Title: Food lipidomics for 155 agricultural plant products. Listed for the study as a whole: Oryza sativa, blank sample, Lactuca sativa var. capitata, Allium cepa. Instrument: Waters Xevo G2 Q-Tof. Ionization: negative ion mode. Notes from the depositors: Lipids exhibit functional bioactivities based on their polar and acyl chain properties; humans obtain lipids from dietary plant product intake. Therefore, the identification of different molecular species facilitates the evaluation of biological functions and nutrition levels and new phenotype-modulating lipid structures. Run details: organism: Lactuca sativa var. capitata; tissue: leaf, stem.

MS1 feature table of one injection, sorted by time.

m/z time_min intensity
106.043 12.48 2.5e2
219.841 12.48 2.1e2
123.060 12.48 1.5e2
121.037 12.48 2.1e2
697.482 12.48 1.6e2
152.047 12.49 2.0e2
136.054 12.49 1.8e2
669.451 12.50 2.5e2
130.039 12.50 2.3e2
124.053 12.50 2.3e2
324.712 12.50 1.4e2
320.716 12.50 3.5e2
769.446 12.51 1.4e2
694.461 12.51 2.6e2
672.464 12.51 4.1e2
130.995 12.51 3.1e2
696.463 12.52 2.4e2
187.943 12.52 2.4e2
106.040 12.52 2.0e2
221.845 12.52 1.8e2
197.807 12.52 2.4e2
485.278 12.53 1.4e2
432.631 12.53 3.0e2
754.432 12.54 1.3e2
669.436 12.54 2.5e2
199.804 12.54 1.8e2
146.879 12.56 1.5e2
693.440 12.56 4.0e2
187.939 12.56 2.6e2
148.049 12.56 1.6e2
142.880 12.56 2.2e2
756.439 12.57 2.2e2
673.468 12.57 2.1e2
693.452 12.58 4.8e2
669.442 12.58 4.1e2
739.464 12.58 1.6e2
106.039 12.58 2.9e2
127.051 12.59 2.8e2
106.044 12.59 1.4e2
146.966 12.59 3.8e2
694.462 12.60 3.4e2
673.496 12.60 3.1e2
157.935 12.60 2.1e2
187.944 12.60 2.0e2
691.420 12.60 2.3e2
197.813 12.61 1.7e2
182.836 12.61 1.6e2
142.882 12.62 3.8e2
123.055 12.62 1.8e2
119.946 12.62 1.3e2
195.812 12.63 3.3e2
134.037 12.64 3.4e2
320.711 12.64 3.6e2
173.085 12.66 2.5e2
120.057 12.66 1.6e2
187.942 12.66 2.2e2
127.053 12.66 2.0e2
106.043 12.67 2.1e2
132.869 12.67 1.5e2
157.934 12.67 2.3e2
318.721 12.67 1.8e2
123.060 12.67 1.7e2
139.006 12.68 1.5e2
764.454 12.68 1.5e2
320.717 12.69 2.7e2
199.802 12.69 2.1e2
137.034 12.69 2.4e2
694.444 12.70 2.8e2
763.464 12.71 1.7e2
167.879 12.71 1.4e2
697.461 12.72 3.1e2
197.809 12.72 2.5e2
123.060 12.72 2.2e2
670.443 12.72 1.8e2
148.052 12.72 1.3e2
146.878 12.73 2.1e2
669.445 12.74 5.2e2
144.881 12.74 3.6e2
137.009 12.74 2.3e2
322.712 12.75 2.6e2
767.406 12.75 1.4e2
697.466 12.75 3.2e2
769.432 12.75 2.6e2
694.452 12.76 4.2e2
199.807 12.76 2.0e2
194.930 12.76 1.5e2
142.882 12.77 3.8e2
174.956 12.77 3.1e2
134.032 12.77 1.8e2
146.964 12.78 2.3e2
694.463 12.78 3.9e2
197.812 12.78 2.7e2
670.448 12.78 2.3e2
182.838 12.78 2.0e2
164.829 12.79 3.5e2
144.881 12.79 2.8e2
137.038 12.79 1.7e2
141.869 12.79 1.5e2
219.846 12.79 4.4e2
696.476 12.79 3.5e2
195.811 12.79 2.3e2
162.837 12.80 2.3e2
669.455 12.81 2.9e2
697.476 12.81 2.7e2
137.011 12.82 1.8e2
255.824 12.82 1.5e2
187.944 12.82 4.3e2
691.435 12.83 2.0e2
696.466 12.83 3.7e2
691.421 12.83 2.8e2
673.484 12.83 1.9e2
694.450 12.84 2.7e2
813.394 12.84 1.3e2
187.861 12.85 4.4e2
318.719 12.85 1.4e2
162.838 12.85 4.1e2
123.057 12.85 1.7e2
261.891 12.85 2.0e2
106.042 12.85 1.9e2
107.024 12.85 1.2e2
188.969 12.87 2.7e2
219.846 12.87 2.3e2
144.880 12.87 2.8e2
672.463 12.87 2.6e2
146.961 12.88 3.2e2
257.811 12.88 1.6e2
134.866 12.88 1.4e2
162.841 12.89 4.8e2
693.444 12.89 4.7e2
322.714 12.89 3.9e2
673.484 12.89 2.5e2
142.884 12.90 1.8e2
182.921 12.90 3.1e2
669.452 12.91 4.2e2
696.481 12.91 2.6e2
324.719 12.91 1.7e2
144.877 12.92 2.1e2
318.930 12.92 2.0e2
697.467 12.92 2.9e2
180.927 12.92 2.9e2
188.971 12.92 2.4e2
182.839 12.92 1.4e2
130.967 12.93 2.6e2
693.443 12.93 5.2e2
146.938 12.94 1.3e2
164.837 12.94 2.1e2
695.462 12.95 3.4e2
187.860 12.95 2.4e2
219.847 12.95 3.0e2
142.882 12.95 2.5e2
148.052 12.95 1.4e2
696.468 12.96 2.4e2
304.918 12.96 3.5e2
320.716 12.96 3.0e2
189.861 12.96 2.4e2
170.868 12.97 2.6e2
322.715 12.97 2.7e2
187.866 12.97 1.8e2
671.457 12.99 3.9e2
132.869 12.99 2.0e2
162.842 12.99 3.3e2
106.042 12.99 1.6e2
167.878 12.99 2.1e2
210.950 13.00 3.0e2
187.861 13.01 3.5e2
320.714 13.01 5.1e2
318.721 13.01 1.7e2
324.711 13.02 3.2e2
106.038 13.03 4.4e2
144.881 13.03 2.6e2
695.458 13.04 2.9e2
142.883 13.04 1.8e2
276.746 13.04 1.3e2
187.866 13.04 2.5e2
132.871 13.04 2.9e2
182.922 13.05 4.8e2
210.891 13.05 2.2e2
130.965 13.05 2.1e2
144.882 13.05 3.2e2
197.887 13.05 1.3e2
162.840 13.06 2.7e2
137.006 13.06 1.3e2
142.883 13.07 1.5e2
219.844 13.07 1.4e2
669.447 13.07 2.2e2
304.916 13.07 3.1e2
162.844 13.07 1.7e2
210.953 13.08 2.4e2
160.840 13.09 3.0e2
189.856 13.09 1.9e2
320.720 13.10 4.7e2
123.904 13.10 2.1e2
137.011 13.10 1.8e2
146.938 13.10 3.0e2
102.946 13.10 2.8e2
322.717 13.11 2.7e2
143.863 13.11 1.9e2
160.844 13.11 3.5e2
170.873 13.11 3.1e2
110.034 13.11 1.4e2
